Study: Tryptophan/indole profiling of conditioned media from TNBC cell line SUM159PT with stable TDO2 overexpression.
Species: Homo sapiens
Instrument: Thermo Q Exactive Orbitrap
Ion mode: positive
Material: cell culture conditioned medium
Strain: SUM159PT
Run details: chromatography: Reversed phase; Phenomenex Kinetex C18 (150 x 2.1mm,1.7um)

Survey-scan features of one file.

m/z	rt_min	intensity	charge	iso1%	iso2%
116.976	0.55	3.3e5	-	-	-
172.018	0.55	3.1e5	-	-	-
79.519	0.55	3.1e5	-	-	-
87.004	0.55	2.9e5	-	-	-
72.937	0.55	2.8e5	-	-	-
220.634	0.55	2.7e5	-	-	-
101.053	0.55	2.7e5	-	-	-
182.033	0.55	2.6e5	-	-	-
185.983	0.55	2.6e5	-	-	-
146.497	0.55	2.4e5	-	-	-
195.993	0.55	2.4e5	-	-	-
70.514	0.55	2.4e5	-	-	-
195.061	0.55	2.3e5	-	-	-
177.051	0.55	2.3e5	-	-	-
88.981	0.55	2.2e5	-	-	-
149.940	0.55	2.1e5	-	-	-
213.983	0.55	2.1e5	-	-	-
194.975	0.55	2.0e5	-	-	-
72.009	0.55	2.0e5	-	-	-
213.018	0.55	1.9e5	-	-	-
186.981	0.55	1.8e5	-	-	-
96.961	0.55	1.7e5	-	-	-
107.040	0.55	1.7e5	-	-	-
293.970	0.55	1.6e5	-	-	-
197.040	0.55	1.6e5	-	-	-
245.947	0.55	1.5e5	-	-	-
99.010	0.55	1.5e5	-	-	-
274.104	0.55	1.5e5	-	-	-
106.023	0.55	1.5e5	-	-	-
180.061	0.55	1.5e5	-	-	-
114.971	0.55	1.5e5	-	-	-
170.041	0.55	1.4e5	-	-	-
159.017	0.55	1.4e5	-	-	-
158.986	0.55	1.3e5	-	-	-
81.014	0.55	1.3e5	-	-	-
75.032	0.55	1.3e5	-	-	-
111.522	0.55	1.1e5	-	-	-
224.927	0.55	1.0e5	-	-	-
92.040	0.55	8.8e4	-	-	-
343.913	0.55	8.7e4	-	-	-
167.963	0.55	8.3e4	-	-	-
184.003	0.55	7.6e4	-	-	-
77.999	0.56	5.2e5	-	-	-
120.981	0.56	4.9e5	-	-	-
99.012	0.56	4.4e5	-	-	-
91.524	0.56	3.2e5	-	-	-
125.002	0.56	3.1e5	-	-	-
149.953	0.56	2.7e5	-	-	-
72.028	0.56	2.5e5	-	-	-
71.529	0.56	2.4e5	-	-	-
89.008	0.56	1.6e5	-	-	-
104.523	0.56	1.6e5	-	-	-
68.982	0.56	1.4e5	-	-	-
250.955	0.56	1.4e5	-	-	-
218.984	0.56	1.2e5	-	-	-
90.006	0.56	1.2e5	-	-	-
65.011	0.56	1.1e5	-	-	-
118.942	0.56	1.0e5	-	-	-
106.037	0.56	6.3e4	-	-	-
114.964	0.57	4.8e5	-	-	-
275.938	0.57	4.5e5	-	-	-
223.988	0.57	4.5e5	-	-	-
185.023	0.57	4.1e5	-	-	-
122.019	0.57	4.0e5	-	-	-
312.942	0.57	4.0e5	-	-	-
105.003	0.57	3.7e5	-	-	-
259.965	0.57	3.6e5	-	-	-
112.967	0.57	3.5e5	-	-	-
287.888	0.57	3.3e5	-	-	-
273.949	0.57	3.2e5	-	-	-
328.915	0.57	2.7e5	-	-	-
208.955	0.57	2.4e5	-	-	-
162.007	0.57	2.1e5	-	-	-
92.541	0.57	1.9e5	-	-	-
86.992	0.57	1.9e5	-	-	-
92.043	0.57	1.8e5	-	-	-
213.098	0.57	1.7e5	-	-	-
187.998	0.57	1.7e5	-	-	-
245.985	0.57	1.6e5	-	-	-
257.019	0.57	1.5e5	-	-	-
289.926	0.57	1.5e5	-	-	-
129.576	0.57	1.5e5	-	-	-
298.962	0.57	1.5e5	-	-	-
190.944	0.57	1.5e5	-	-	-
101.527	0.57	1.3e5	-	-	-
138.480	0.57	1.0e5	-	-	-
257.976	0.57	5.2e5	-	-	-
131.118	0.57	5.1e5	-	-	-
115.086	0.57	4.1e5	-	-	-
309.165	0.57	3.7e5	-	-	-
255.944	0.57	2.9e5	-	-	-
216.950	0.57	2.5e5	-	-	-
248.900	0.57	2.0e5	-	-	-
230.890	0.57	1.7e5	-	-	-
241.964	0.57	1.6e5	-	-	-
227.113	0.57	9.3e4	-	-	-
204.134	0.57	9.0e4	-	-	-
334.914	0.58	3.2e5	-	-	-
318.937	0.58	2.8e5	-	-	-
402.901	0.58	2.8e5	-	-	-
175.109	0.58	2.1e5	-	-	-
291.976	0.58	1.9e5	-	-	-
223.054	0.58	1.5e5	-	-	-
243.093	0.58	1.3e5	-	-	-
152.947	0.58	5.5e5	-	-	-
193.973	0.58	4.9e5	-	-	-
177.996	0.58	3.1e5	-	-	-
206.954	0.58	2.5e5	-	-	-
209.946	0.58	2.5e5	-	-	-
418.874	0.58	1.6e5	-	-	-
297.025	0.58	1.5e5	-	-	-
112.087	0.58	1.5e5	-	-	-
680.868	0.59	5.7e5	1	25	22
560.870	0.59	4.8e5	-	-	-
168.966	0.59	4.3e5	-	-	-
332.936	0.59	3.2e5	-	-	-
712.818	0.59	2.8e5	-	-	-
245.048	0.59	2.6e5	-	-	-
304.940	0.59	2.4e5	-	-	-
111.541	0.59	2.3e5	-	-	-
900.807	0.59	2.0e5	-	-	-
848.792	0.59	1.7e5	-	-	-
468.910	0.59	1.6e5	-	-	-
70.540	0.59	1.5e5	-	-	-
401.050	0.59	1.5e5	-	-	-
173.078	0.59	9.3e4	-	-	-
270.977	0.59	4.9e5	-	-	-
508.856	0.59	4.8e5	-	-	-
628.858	0.59	4.5e5	-	-	-
748.855	0.59	4.3e5	1	34	-
576.843	0.59	4.1e5	-	-	-
696.845	0.59	4.0e5	-	-	-
816.842	0.59	4.0e5	-	-	-
259.064	0.59	3.8e5	-	-	-
644.831	0.59	3.4e5	-	-	-
463.025	0.59	3.2e5	-	-	-
764.833	0.59	3.0e5	-	-	-
395.038	0.59	2.8e5	-	-	-
531.012	0.59	2.6e5	-	-	-
381.022	0.59	2.5e5	-	-	-
884.830	0.59	2.5e5	-	-	-
699.854	0.59	2.3e5	-	-	-
780.805	0.59	2.3e5	-	-	-
78.094	0.59	2.2e5	-	-	-
691.865	0.59	2.2e5	-	-	-
157.080	0.59	2.2e5	-	-	-
832.820	0.59	2.2e5	-	-	-
793.846	0.59	2.0e5	-	-	-
657.872	0.59	2.0e5	1	54	-
725.859	0.59	1.9e5	1	72	-
665.860	0.59	1.9e5	-	-	-
733.847	0.59	1.8e5	-	-	-
759.852	0.59	1.8e5	-	-	-
631.866	0.59	1.7e5	-	-	-
652.972	0.59	1.7e5	-	-	-
767.841	0.59	1.6e5	-	-	-
110.071	0.59	1.6e5	-	-	-
170.958	0.59	1.3e5	-	-	-
801.835	0.59	1.2e5	-	-	-
734.975	0.59	1.1e5	-	-	-
623.877	0.59	1.1e5	-	-	-
186.118	0.59	1.0e5	-	-	-
720.960	0.59	9.4e4	-	-	-
252.950	0.59	8.5e4	-	-	-
83.021	0.59	7.7e4	-	-	-
676.856	0.60	4.3e5	-	-	-
744.843	0.60	4.2e5	-	-	-
872.831	0.60	4.1e5	-	-	-
710.849	0.60	3.9e5	-	-	-
940.818	0.60	3.8e5	-	-	-
703.364	0.60	3.5e5	-	-	-
737.357	0.60	3.5e5	-	-	-
778.837	0.60	3.2e5	-	-	-
336.015	0.60	3.2e5	-	-	-
70.540	0.60	3.0e5	-	-	-
449.010	0.60	2.8e5	-	-	-
608.868	0.60	2.6e5	-	-	-
516.997	0.60	2.5e5	-	-	-
771.351	0.60	2.3e5	-	-	-
812.831	0.60	2.3e5	-	-	-
839.339	0.60	2.2e5	-	-	-
669.370	0.60	2.1e5	-	-	-
630.941	0.60	2.0e5	-	-	-
732.922	0.60	2.0e5	-	-	-
85.648	0.60	2.0e5	-	-	-
562.954	0.60	1.9e5	-	-	-
599.000	0.60	1.8e5	-	-	-
601.383	0.60	1.8e5	-	-	-
404.002	0.60	1.8e5	-	-	-
596.947	0.60	1.7e5	-	-	-
539.977	0.60	1.7e5	-	-	-
584.985	0.60	1.7e5	-	-	-
528.960	0.60	1.6e5	-	-	-
666.987	0.60	1.5e5	-	-	-
93.203	0.60	1.4e5	-	-	-
948.805	0.60	1.1e5	-	-	-
718.836	0.60	5.5e5	-	-	-
694.994	0.60	5.0e5	-	-	-
627.006	0.60	4.5e5	-	-	-
786.824	0.60	4.0e5	-	-	-
642.862	0.60	3.9e5	-	-	-
854.811	0.60	3.1e5	-	-	-
846.825	0.60	2.5e5	-	-	-
263.013	0.60	2.2e5	-	-	-
664.934	0.60	2.2e5	-	-	-
268.027	0.60	2.1e5	-	-	-
698.928	0.60	2.0e5	-	-	-
922.799	0.60	2.0e5	-	-	-
471.989	0.60	1.9e5	-	-	-
258.899	0.60	1.7e5	-	-	-
830.969	0.60	1.6e5	-	-	-
880.818	0.60	1.4e5	-	-	-
161.128	0.60	1.2e5	-	-	-
675.951	0.60	8.0e4	-	-	-
826.968	0.61	5.8e5	-	-	-
504.868	0.61	3.1e5	-	-	-
662.934	0.61	3.0e5	-	-	-
628.941	0.61	2.9e5	-	-	-
730.921	0.61	2.8e5	-	-	-
764.915	0.61	2.7e5	-	-	-
160.968	0.61	2.4e5	-	-	-
380.897	0.61	1.2e5	-	-	-
374.964	0.61	1.1e5	-	-	-
155.079	0.61	4.9e5	-	-	-
269.993	0.61	4.9e5	-	-	-
322.886	0.61	4.2e5	-	-	-
255.978	0.61	4.2e5	-	-	-
327.015	0.61	4.1e5	-	-	-
254.899	0.61	3.7e5	-	-	-
186.912	0.61	3.6e5	-	-	-
503.005	0.61	2.2e5	-	-	-
395.002	0.61	2.0e5	-	-	-
152.068	0.61	7.7e4	-	-	-
324.096	0.62	5.4e5	-	-	-
367.031	0.62	5.4e5	-	-	-
164.029	0.62	4.4e5	-	-	-
245.063	0.62	4.4e5	-	-	-
679.124	0.62	4.1e5	-	-	-
120.003	0.62	3.5e5	-	-	-
105.042	0.62	3.5e5	-	-	-
435.018	0.62	3.2e5	-	-	-
381.078	0.62	3.0e5	-	-	-
345.029	0.62	2.8e5	-	-	-
130.097	0.62	2.8e5	-	-	-
361.009	0.62	2.7e5	-	-	-
259.027	0.62	2.1e5	-	-	-
306.976	0.62	1.3e5	-	-	-
193.131	0.62	1.0e5	-	-	-
181.073	0.62	1.0e5	-	-	-
478.999	0.62	5.4e5	-	-	-
177.025	0.62	5.0e5	-	-	-
602.948	0.62	4.3e5	-	-	-
104.992	0.62	4.1e5	-	-	-
433.092	0.62	3.9e5	-	-	-
180.074	0.62	3.7e5	-	-	-
235.056	0.62	2.8e5	-	-	-
479.163	0.62	2.6e5	-	-	-
339.027	0.62	2.5e5	-	-	-
65.271	0.62	2.5e5	-	-	-
301.141	0.62	2.2e5	-	-	-
290.875	0.62	2.1e5	-	-	-
278.875	0.62	1.7e5	-	-	-
547.150	0.62	1.7e5	-	-	-
221.024	0.62	1.3e5	-	-	-
150.932	0.63	5.6e5	-	-	-
528.770	0.63	5.3e5	-	-	-
222.868	0.63	4.7e5	-	-	-
213.075	0.63	4.2e5	-	-	-
524.931	0.63	3.8e5	-	-	-
224.865	0.63	3.2e5	-	-	-
244.870	0.63	3.0e5	-	-	-
404.821	0.63	2.6e5	-	-	-
198.098	0.63	1.7e5	-	-	-
188.176	0.63	1.7e5	-	-	-
279.038	0.63	1.4e5	-	-	-
136.048	0.63	5.6e5	-	-	-
268.846	0.63	5.4e5	-	-	-
328.998	0.63	5.4e5	-	-	-
210.888	0.63	4.6e5	-	-	-
335.000	0.63	2.6e5	-	-	-
521.091	0.63	2.1e5	-	-	-
336.997	0.63	1.8e5	-	-	-
603.105	0.63	1.3e5	-	-	-
435.199	0.64	5.0e5	-	-	-
576.856	0.64	4.9e5	-	-	-
572.862	0.64	4.7e5	-	-	-
280.847	0.64	4.6e5	-	-	-
518.897	0.64	4.6e5	-	-	-
138.052	0.64	4.6e5	-	-	-
601.108	0.64	4.5e5	-	-	-
460.939	0.64	4.5e5	-	-	-
158.092	0.64	4.5e5	-	-	-
313.017	0.64	4.0e5	-	-	-
142.901	0.64	3.6e5	-	-	-
402.980	0.64	3.4e5	-	-	-
579.126	0.64	3.4e5	-	-	-
632.817	0.64	3.4e5	-	-	-
357.002	0.64	3.2e5	-	-	-
315.015	0.64	2.9e5	-	-	-
248.999	0.64	2.8e5	-	-	-
255.059	0.64	2.8e5	-	-	-
372.973	0.64	2.7e5	-	-	-
151.048	0.64	2.7e5	-	-	-
659.067	0.64	2.7e5	-	-	-
340.803	0.64	2.6e5	-	-	-
414.960	0.64	2.6e5	-	-	-
282.844	0.64	2.5e5	-	-	-
515.139	0.64	2.5e5	-	-	-
160.034	0.64	2.5e5	-	-	-
416.957	0.64	2.4e5	-	-	-
178.009	0.64	2.4e5	-	-	-
338.805	0.64	2.3e5	-	-	-
634.814	0.64	2.3e5	-	-	-
750.733	0.64	2.2e5	-	-	-
518.945	0.64	2.2e5	-	-	-
661.063	0.64	2.0e5	-	-	-
579.050	0.64	1.8e5	-	-	-
370.976	0.64	1.8e5	-	-	-
358.999	0.64	1.8e5	-	-	-
474.916	0.64	1.7e5	-	-	-
430.932	0.64	1.4e5	-	-	-
189.134	0.64	1.3e5	-	-	-
615.103	0.64	1.3e5	-	-	-
121.974	0.64	1.3e5	-	-	-
581.047	0.64	1.2e5	-	-	-
719.022	0.64	1.1e5	-	-	-
394.175	0.64	1.0e5	-	-	-
396.764	0.64	9.7e4	-	-	-
366.912	0.64	9.2e4	-	-	-
260.814	0.65	5.5e5	-	-	-
214.006	0.65	5.3e5	-	-	-
496.839	0.65	5.2e5	-	-	-
376.731	0.65	4.8e5	-	-	-
492.845	0.65	4.8e5	-	-	-
550.880	0.65	4.6e5	-	-	-
737.284	0.65	4.6e5	-	-	-
490.652	0.65	4.6e5	-	-	-
272.794	0.65	4.5e5	-	-	-
492.921	0.65	4.4e5	-	-	-
554.874	0.65	4.2e5	-	-	-
434.690	0.65	4.1e5	-	-	-
241.031	0.65	4.1e5	-	-	-
488.654	0.65	4.1e5	-	-	-
270.797	0.65	3.9e5	-	-	-
380.998	0.65	3.8e5	-	-	-
134.045	0.65	3.7e5	-	-	-
438.957	0.65	3.4e5	-	-	-
460.986	0.65	3.3e5	-	-	-
170.092	0.65	3.3e5	-	-	-
133.061	0.65	3.3e5	-	-	-
318.773	0.65	3.2e5	-	-	-
155.043	0.65	2.8e5	-	-	-
552.800	0.65	2.7e5	-	-	-
492.648	0.65	2.7e5	-	-	-
496.915	0.65	2.7e5	-	-	-
670.791	0.65	2.5e5	-	-	-
132.065	0.65	2.5e5	-	-	-
436.883	0.65	2.4e5	-	-	-
557.144	0.65	2.3e5	-	-	-
212.839	0.65	2.3e5	-	-	-
668.794	0.65	2.3e5	-	-	-
214.836	0.65	2.2e5	-	-	-
274.791	0.65	2.1e5	-	-	-
612.756	0.65	2.1e5	-	-	-
637.085	0.65	2.0e5	-	-	-
388.711	0.65	1.9e5	-	-	-
390.708	0.65	1.9e5	-	-	-
330.752	0.65	1.8e5	-	-	-
122.071	0.65	1.8e5	-	-	-
306.957	0.65	1.7e5	-	-	-
150.112	0.65	1.7e5	-	-	-
434.886	0.65	1.6e5	-	-	-
578.853	0.65	1.6e5	-	-	-
472.919	0.65	1.6e5	-	-	-
152.032	0.65	1.5e5	-	-	-
451.120	0.65	1.4e5	-	-	-
106.050	0.65	1.4e5	-	-	-
308.954	0.65	1.3e5	-	-	-
462.983	0.65	1.2e5	-	-	-
509.078	0.65	1.2e5	-	-	-
639.083	0.65	1.2e5	-	-	-
257.949	0.65	9.3e4	-	-	-
145.047	0.65	7.5e4	-	-	-
134.117	0.65	5.4e5	-	-	-
84.044	0.65	3.6e5	-	-	-
380.922	0.65	3.4e5	-	-	-
258.110	0.65	3.0e5	-	-	-
554.798	0.65	2.3e5	-	-	-
385.174	0.65	1.5e5	-	-	-
610.759	0.65	1.4e5	-	-	-
452.104	0.65	1.4e5	-	-	-
407.156	0.65	1.4e5	-	-	-
298.179	0.65	1.3e5	-	-	-
520.942	0.65	1.1e5	-	-	-
273.961	0.65	1.0e5	-	-	-
559.065	0.65	8.5e4	-	-	-
342.205	0.66	3.2e5	-	-	-
271.964	0.66	3.2e5	-	-	-
258.865	0.66	3.0e5	-	-	-
381.046	0.66	2.8e5	-	-	-
